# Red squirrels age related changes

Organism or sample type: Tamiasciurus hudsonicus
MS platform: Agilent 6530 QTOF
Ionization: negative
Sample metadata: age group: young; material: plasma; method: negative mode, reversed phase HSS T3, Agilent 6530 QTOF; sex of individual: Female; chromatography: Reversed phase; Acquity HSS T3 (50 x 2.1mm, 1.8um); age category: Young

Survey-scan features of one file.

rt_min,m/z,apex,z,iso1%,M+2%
0.68,461.914,3.0e3,-,-,-
0.68,283.072,2.7e3,-,-,-
0.68,550.963,2.7e3,-,-,-
0.68,347.083,2.5e3,-,-,-
0.68,496.999,2.5e3,-,-,-
0.68,459.920,2.3e3,-,-,-
0.68,207.052,2.3e3,-,-,-
0.68,597.100,2.3e3,-,-,-
0.68,134.072,2.0e3,-,-,-
0.68,332.068,1.9e3,-,-,-
0.68,260.006,1.8e3,-,-,-
0.68,276.060,1.8e3,-,-,-
0.68,329.108,1.4e3,-,-,-
0.68,521.872,1.3e3,-,-,-
0.68,422.124,1.3e3,-,-,-
0.68,459.143,1.3e3,-,-,-
0.68,356.039,1.3e3,-,-,-
0.68,610.922,1.3e3,-,-,-
0.68,71.015,1.2e3,-,-,-
0.69,324.094,7.6e3,-,-,-
0.69,163.058,7.1e3,-,-,-
0.69,190.973,6.8e3,-,-,-
0.69,160.062,5.9e3,-,-,-
0.69,209.068,4.8e3,-,-,-
0.69,326.112,4.6e3,-,-,-
0.69,177.040,4.6e3,-,-,-
0.69,287.039,3.4e3,-,-,-
0.69,250.947,3.2e3,-,-,-
0.69,201.988,3.1e3,-,-,-
0.69,371.121,2.9e3,-,-,-
0.69,162.977,2.7e3,-,-,-
0.69,283.067,2.2e3,-,-,-
0.69,212.955,2.1e3,-,-,-
0.69,173.011,2.1e3,-,-,-
0.69,387.114,1.9e3,-,-,-
0.69,300.043,1.9e3,-,-,-
0.69,519.873,1.8e3,-,-,-
0.69,270.911,1.8e3,-,-,-
0.69,486.145,1.5e3,-,-,-
0.69,226.060,1.4e3,-,-,-
